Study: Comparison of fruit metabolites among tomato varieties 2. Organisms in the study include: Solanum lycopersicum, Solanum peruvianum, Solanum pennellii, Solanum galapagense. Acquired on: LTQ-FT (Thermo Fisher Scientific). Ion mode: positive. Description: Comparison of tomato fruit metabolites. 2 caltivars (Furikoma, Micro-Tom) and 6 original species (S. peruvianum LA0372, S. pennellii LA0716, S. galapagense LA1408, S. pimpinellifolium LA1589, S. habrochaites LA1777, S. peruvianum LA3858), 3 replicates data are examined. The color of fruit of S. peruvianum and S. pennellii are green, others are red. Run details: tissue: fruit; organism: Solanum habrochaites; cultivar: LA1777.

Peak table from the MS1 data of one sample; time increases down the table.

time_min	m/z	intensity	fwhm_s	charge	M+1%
41.93	1366.851	1.4e4	14	-	-
41.93	1123.643	1.2e4	45	1	54
41.93	540.622	9.3e3	25	-	-
41.93	786.586	8.7e3	34	-	-
41.96	279.232	2.8e4	11	-	-
42.02	810.438	1.0e4	41	-	-
42.05	876.586	1.4e4	34	-	-
42.05	810.881	7.4e3	11	-	-
42.13	965.557	2.0e4	11	-	-
42.16	877.614	4.8e4	43	-	-
42.16	378.020	6.7e3	14	-	-
42.19	382.030	1.4e4	16	-	-
42.22	308.001	2.2e4	43	-	-
42.22	143.118	9.7e3	25	-	-
42.25	266.233	2.6e4	16	-	-
42.25	309.998	2.3e4	27	-	-
42.25	1125.691	1.8e4	73	-	-
42.25	607.514	1.8e4	12	-	-
42.25	607.459	1.7e4	9	-	-
42.25	878.616	1.4e4	36	-	-
42.25	610.299	1.1e4	29	-	-
42.25	1123.643	1.0e4	18	-	-
42.25	811.386	6.2e3	18	-	-
42.28	744.557	1.7e4	84	-	-
42.31	378.041	5.1e4	11	-	-
42.31	610.215	5.6e3	11	-	-
42.37	718.524	1.1e4	25	-	-
42.40	239.212	1.2e4	18	-	-
42.40	422.300	6.9e3	24	-	-
42.43	339.346	3.1e4	13	-	-
42.43	1120.738	1.1e4	24	-	-
42.43	376.051	5.4e3	11	-	-
42.46	142.098	1.2e4	22	-	-
42.46	818.919	1.2e4	17	-	-
42.46	810.940	7.2e3	13	-	-
42.46	237.188	6.6e3	13	-	-
42.49	311.995	6.5e3	17	-	-
42.52	828.542	2.4e4	27	1	58
42.52	664.465	1.4e4	9	-	-
42.59	308.001	2.2e4	15	-	-
42.65	317.195	1.8e4	14	-	-
42.68	309.999	1.8e4	16	-	-
42.68	376.023	6.4e3	51	-	-
42.68	1101.663	5.5e3	21	-	-
42.71	377.043	6.6e4	12	-	-
42.71	235.185	1.5e4	7	-	-
42.74	378.040	4.8e4	5	-	-
42.74	810.439	6.6e3	15	-	-
42.76	710.401	6.2e4	15	1	27
42.76	422.307	4.7e4	47	-	-
42.79	422.301	7.2e3	29	-	-
42.82	759.557	5.6e4	69	-	-
42.82	266.233	2.4e4	18	-	-
42.82	327.272	7.9e3	14	-	-
42.84	811.402	1.1e4	15	-	-
42.87	872.543	3.3e4	10	-	-
42.87	607.267	1.9e4	74	-	-
42.87	379.044	8.4e3	51	-	-
42.90	1366.853	5.3e4	10	1	93
42.90	469.347	1.6e4	10	-	-
42.90	610.302	1.5e4	21	-	-
42.90	223.399	7.0e3	12	-	-
42.93	376.043	5.3e4	157	-	-
42.93	469.356	4.9e4	51	1	35
42.93	1140.668	3.6e4	29	1	57
42.93	759.606	2.0e4	24	-	-
42.93	423.310	1.7e4	42	-	-
42.93	377.038	1.6e4	33	-	-
42.93	610.217	1.0e4	21	-	-
42.95	496.334	5.5e4	14	-	-
42.95	744.559	2.6e4	19	-	-
42.95	1125.696	1.9e4	24	-	-
42.95	782.606	1.3e4	19	-	-
42.95	788.553	1.3e4	22	-	-
42.95	758.618	1.2e4	21	-	-
42.95	761.563	1.0e4	28	-	-
42.98	378.040	6.4e4	34	-	-
42.98	1366.870	4.9e4	11	1	74
42.98	787.614	3.5e4	21	-	-
42.98	1104.627	2.6e4	9	1	74
42.98	309.999	2.4e4	26	-	-
42.98	804.559	1.9e4	8	-	-
42.98	515.846	1.9e4	13	-	-
42.98	1030.595	1.6e4	22	-	-
42.98	734.576	1.2e4	14	-	-
43.00	718.543	5.6e4	136	-	-
43.00	758.602	4.1e4	24	-	-
43.00	1070.866	3.6e4	9	1	37
43.00	796.535	3.0e4	11	1	47
43.00	308.002	2.8e4	87	-	-
43.00	784.595	2.1e4	27	-	-
43.00	796.593	2.0e4	17	-	-
43.00	609.311	1.8e4	14	-	-
43.00	1366.786	8.9e3	17	-	-
43.03	810.886	1.3e4	16	-	-
43.05	266.233	1.9e4	8	-	-
43.05	540.938	1.3e4	30	-	-
43.05	770.575	1.2e4	10	-	-
43.05	380.043	8.5e3	19	-	-
43.05	757.568	8.5e3	11	-	-
43.19	295.228	3.0e4	12	-	-
43.25	469.348	8.7e3	14	-	-
43.25	937.544	7.7e3	21	-	-
43.28	316.286	1.6e4	9	-	-
43.28	376.051	8.0e3	24	-	-
43.31	228.233	5.5e4	11	-	-
43.31	299.259	2.9e4	9	-	-
43.31	269.259	2.4e4	12	-	-
43.34	382.030	2.0e4	34	-	-
43.34	954.591	1.4e4	30	-	-
43.37	345.283	9.3e3	16	-	-
43.37	142.097	7.3e3	13	-	-
43.40	381.037	2.7e4	32	-	-
43.40	757.530	7.8e3	16	-	-
43.43	266.233	2.6e4	34	-	-
43.43	811.402	9.9e3	32	-	-
43.46	759.511	7.9e3	28	-	-
43.49	1103.708	1.1e4	30	-	-
43.52	818.418	1.2e4	23	-	-
43.52	654.514	1.1e4	11	-	-
43.52	610.300	1.0e4	27	-	-
43.55	309.998	2.2e4	7	-	-
43.55	249.206	2.0e4	7	-	-
43.55	488.273	2.0e4	34	-	-
43.55	777.547	2.0e4	48	-	-
43.55	937.567	1.8e4	30	-	-
43.55	716.572	1.6e4	37	-	-
43.55	782.542	1.4e4	38	-	-
43.55	380.038	1.2e4	36	-	-
43.55	614.476	1.2e4	39	-	-
43.55	937.620	9.1e3	25	-	-
43.58	776.511	9.7e3	23	-	-
43.61	1367.869	1.4e4	16	-	-
43.61	142.098	1.3e4	14	-	-
43.64	956.628	1.5e4	37	-	-
43.64	1132.749	1.1e4	20	-	-
43.64	239.212	1.1e4	41	-	-
43.64	761.563	8.8e3	12	-	-
43.64	938.570	8.7e3	11	-	-
43.64	810.940	6.1e3	14	-	-
43.67	613.473	3.3e4	30	-	-
43.67	309.998	2.3e4	13	-	-
43.67	775.521	2.0e4	46	1	56
43.67	1120.740	1.4e4	36	-	-
43.67	775.556	1.1e4	27	-	-
43.73	836.540	1.3e4	18	-	-
43.73	223.398	9.7e3	16	-	-
43.73	758.630	6.1e3	16	-	-
43.76	818.918	8.4e3	11	-	-
43.76	1101.661	7.5e3	26	-	-
43.79	758.618	1.3e4	40	-	-
43.85	1119.754	1.7e4	15	-	-
43.87	249.207	2.5e4	56	-	-
43.87	610.216	7.7e3	31	-	-
43.90	719.548	2.6e4	19	-	-
43.90	782.554	2.4e4	27	-	-
43.90	469.348	1.6e4	40	-	-
43.90	377.047	1.5e4	12	-	-
43.90	378.020	1.0e4	47	-	-
43.93	547.459	2.8e4	19	-	-
43.93	808.580	2.6e4	20	-	-
43.93	609.313	1.3e4	35	-	-
43.96	1366.878	6.5e4	15	1	74
43.96	611.291	5.7e4	31	-	-
43.96	609.301	3.7e4	24	1	32
43.96	810.402	1.9e4	42	-	-
43.96	1366.787	1.9e4	12	-	-
43.96	810.390	1.8e4	15	-	-
43.98	796.537	3.5e4	8	-	-
43.98	1103.722	1.3e4	10	-	-
43.98	379.045	8.8e3	12	-	-
44.01	381.037	4.0e4	36	-	-
44.01	309.999	2.7e4	60	-	-
44.01	1070.869	2.6e4	17	1	84
44.01	382.031	2.0e4	40	-	-
44.01	1366.836	1.6e4	17	-	-
44.04	469.357	5.1e4	38	-	-
44.04	760.603	4.7e4	31	-	-
44.04	784.594	2.9e4	22	1	64
44.04	758.510	1.9e4	53	-	-
44.04	697.490	1.7e4	13	-	-
44.04	540.604	1.6e4	44	-	-
44.04	788.553	1.3e4	19	-	-
44.04	1141.682	1.1e4	13	-	-
44.07	378.040	5.6e4	33	-	-
44.07	609.260	2.6e4	28	-	-
44.07	377.038	1.9e4	83	-	-
44.07	760.618	1.4e4	33	-	-
44.07	796.595	1.3e4	28	-	-
44.07	609.240	9.7e3	26	-	-
44.10	1101.707	6.3e4	94	-	-
44.10	718.544	6.0e4	46	-	-
44.10	1118.690	1.5e4	22	-	-
44.10	718.524	1.1e4	29	-	-
44.13	376.043	5.6e4	98	-	-
44.13	761.564	1.5e4	35	-	-
44.13	540.938	1.2e4	25	-	-
44.15	818.418	1.1e4	12	-	-
44.15	377.033	7.6e3	23	-	-
44.18	760.634	6.0e3	14	-	-
